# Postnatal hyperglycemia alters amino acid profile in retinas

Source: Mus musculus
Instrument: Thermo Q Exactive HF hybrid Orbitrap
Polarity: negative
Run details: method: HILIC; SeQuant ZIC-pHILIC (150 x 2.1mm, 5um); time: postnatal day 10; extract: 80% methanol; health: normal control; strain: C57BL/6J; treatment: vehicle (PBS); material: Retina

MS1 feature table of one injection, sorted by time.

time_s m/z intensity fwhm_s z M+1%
475 177.0394 1.7e4 23 - -
476 317.9951 2.5e4 15 - -
478 320.1612 7.1e4 12 - -
478 226.8006 2.3e4 22 - -
479 145.0509 7.9e4 8 - -
479 163.0616 6.2e4 29 - -
479 148.0748 4.9e4 17 - -
479 180.0084 4.8e4 15 - -
479 146.0765 3.9e4 14 - -
479 133.0508 3.9e4 35 - -
479 94.9959 3.7e4 18 - -
479 231.0228 2.2e4 15 - -
481 322.0086 1.4e5 19 - -
481 116.0341 1.4e5 15 - -
481 224.8028 5.4e4 22 - -
481 188.0354 5.3e4 22 - -
481 232.0254 2.7e4 21 - -
481 140.0705 2.5e4 46 - -
481 284.0885 2.1e4 9 - -
481 372.1174 2.1e4 13 - -
481 168.0268 2.0e4 19 - -
481 201.1235 1.7e4 17 - -
481 323.0079 1.6e4 21 - -
481 184.0604 1.5e4 40 - -
483 203.0668 1.4e5 15 1 9
483 93.0446 1.1e5 15 - -
483 98.0236 1.0e5 18 - -
483 320.0107 8.4e4 15 - -
483 74.0235 4.9e4 18 - -
483 156.0523 4.6e4 16 - -
483 100.0392 3.8e4 21 - -
483 146.0124 3.8e4 13 - -
483 286.0864 3.0e4 12 - -
483 244.0312 3.0e4 22 - -
483 328.0225 2.8e4 21 - -
483 143.0702 2.7e4 7 - -
483 104.0341 2.5e4 15 - -
483 319.0764 2.2e4 18 - -
483 380.1292 2.0e4 13 - -
483 162.0760 2.0e4 13 - -
484 374.1154 7.1e4 14 1 17
484 451.1362 5.5e4 17 1 26
484 203.1351 5.2e4 10 1 12
484 203.0307 4.4e4 6 1 20
484 146.9649 3.3e4 11 - -
484 125.0160 3.2e4 11 - -
484 173.0558 3.2e4 18 - -
484 149.0422 3.1e4 17 - -
484 189.0874 3.1e4 15 - -
484 146.0773 3.0e4 6 - -
484 89.0386 2.9e4 25 - -
484 396.0974 2.7e4 16 - -
484 124.9656 2.5e4 6 - -
484 288.0599 2.4e4 13 - -
484 146.0137 2.3e4 14 - -
484 149.0397 1.9e4 11 - -
484 84.0443 1.9e4 18 - -
485 338.0727 8.7e4 13 1 14
485 203.1333 5.5e4 16 1 11
485 352.1335 4.1e4 11 1 19
485 125.0150 3.7e4 16 - -
485 93.0177 3.5e4 45 - -
485 189.0858 3.3e4 14 - -
485 294.9931 2.2e4 26 - -
485 320.0619 1.9e4 16 - -
485 222.8542 1.5e4 15 - -
485 241.0379 1.5e4 25 - -
487 116.0494 1.1e5 17 - -
487 298.9562 9.7e4 14 - -
487 145.0509 7.0e4 15 - -
487 148.0098 5.2e4 13 - -
487 414.1702 4.8e4 16 1 20
487 153.0531 4.4e4 14 - -
487 655.2270 4.0e4 11 1 38
487 204.0790 4.0e4 17 - -
487 125.9896 2.9e4 13 - -
487 122.0348 2.8e4 15 - -
487 175.0616 2.5e4 17 - -
487 263.0340 2.0e4 12 - -
487 272.9718 2.0e4 10 - -
487 79.9562 1.9e4 13 - -
487 159.0764 1.9e4 23 - -
487 106.9796 1.8e4 8 - -
487 216.0983 1.7e4 15 - -
487 323.0644 1.7e4 13 - -
487 194.9049 1.5e4 16 - -
488 351.0629 5.2e4 13 1 18
488 259.1296 5.1e4 16 - -
488 209.9683 4.5e4 13 - -
488 174.0160 4.3e4 14 - -
488 315.0389 3.8e4 11 - -
488 322.0599 3.1e4 18 - -
488 411.0939 3.1e4 12 - -
488 473.1181 1.6e4 23 - -
490 293.1140 5.2e4 16 - -
490 142.0651 2.9e4 16 - -
490 346.0847 2.6e4 14 - -
490 116.9274 2.6e4 24 - -
490 159.0666 2.5e4 10 - -
490 395.1095 2.3e4 15 - -
490 378.0522 2.1e4 16 1 31
490 299.0075 1.9e4 14 - -
490 91.0051 1.6e4 41 - -
491 317.0180 1.4e5 12 1 13
491 340.0704 1.0e5 18 1 17
491 358.9871 4.2e4 15 - -
491 381.0673 2.7e4 14 - -
491 146.9723 1.7e4 17 - -
494 136.0392 2.4e4 16 - -
494 127.0501 1.8e4 20 - -
494 359.0383 1.6e4 12 - -
495 265.0567 9.4e4 30 - -
495 94.9964 3.4e4 26 - -
495 207.0031 2.8e4 15 - -
495 446.1680 2.1e4 12 - -
495 277.0244 1.5e4 9 - -
495 309.0466 1.5e4 27 - -
496 331.0286 4.3e4 18 - -
496 127.0753 1.7e4 18 - -
498 199.0369 1.5e5 15 1 5
498 171.0652 1.0e5 16 1 9
498 350.1091 1.5e4 19 - -
499 347.0729 2.4e4 14 - -
500 243.1457 5.8e4 17 1 14
500 132.8667 2.8e4 34 - -
500 203.8336 2.7e4 45 - -
500 391.0648 2.6e4 15 - -
500 134.8636 1.8e4 21 - -
503 174.9538 3.8e4 67 - -
503 205.8318 2.2e4 47 - -
503 370.0243 1.8e4 15 - -
505 75.0076 1.3e5 16 - -
505 110.0348 1.2e5 18 - -
505 154.9463 7.8e4 70 - -
505 264.0599 5.9e4 14 1 13
505 157.0244 3.7e4 14 - -
505 152.0221 1.5e4 17 - -
506 347.0255 7.8e4 26 - -
506 194.9390 5.7e4 61 - -
506 304.0524 4.1e4 14 1 12
506 326.0605 3.0e4 12 - -
506 175.0238 2.2e4 30 - -
506 384.0605 1.8e4 20 - -
507 365.0359 6.2e4 57 1 13
507 232.9241 6.1e4 58 - -
507 222.0977 4.6e4 17 - -
507 134.0270 4.5e4 14 - -
507 194.9902 2.5e4 59 - -
507 310.0355 1.7e4 19 - -
507 364.0520 1.6e4 41 - -
509 187.0967 9.9e4 15 1 10
509 395.0955 1.7e4 11 - -
509 325.0423 1.7e4 15 - -
509 326.0549 1.5e4 15 - -
510 185.0923 2.0e4 15 - -
512 195.0436 3.6e4 19 - -
512 327.0443 2.1e4 14 - -
512 417.0786 2.1e4 17 - -
512 328.9636 1.8e4 44 - -
513 210.0764 9.8e4 15 1 11
513 153.0295 5.3e4 17 - -
513 265.0439 5.3e4 15 - -
513 94.9958 3.6e4 22 - -
513 177.0330 3.2e4 26 - -
513 185.0423 3.2e4 17 - -
513 223.0273 2.6e4 17 - -
513 305.0365 2.0e4 18 - -
513 270.9457 1.7e4 59 - -
513 272.9437 1.5e4 67 - -
514 784.1515 3.1e4 15 1 29
514 191.0655 2.9e4 11 - -
514 435.0890 2.5e4 15 - -
514 129.0442 2.0e4 15 - -
514 89.0382 1.9e4 53 - -
517 173.0558 1.2e5 15 1 7
517 159.0289 6.8e4 21 - -
517 190.9707 4.2e4 19 - -
517 128.9915 2.5e4 25 - -
517 125.0345 1.9e4 20 - -
517 391.5713 1.6e4 15 2 50
518 277.9881 3.3e4 18 - -
518 345.0227 2.8e4 18 - -
520 234.0240 3.3e4 19 - -
520 213.0009 3.0e4 19 - -
520 323.0732 2.9e4 14 - -
521 133.0144 4.0e4 14 - -
521 151.0380 2.4e4 17 - -
521 345.0552 2.0e4 12 - -
522 212.0159 1.1e5 18 - -
522 146.0812 8.7e4 18 1 7
522 94.9631 3.2e4 5 - -
522 174.9768 2.9e4 14 - -
522 364.9848 2.6e4 17 - -
522 317.9805 2.2e4 21 - -
522 293.9970 2.1e4 21 - -
522 372.9706 1.8e4 21 - -
522 298.9132 1.6e4 48 - -
524 102.0549 9.1e4 21 - -
524 294.9931 8.1e4 21 - -
524 166.9564 4.9e4 65 - -
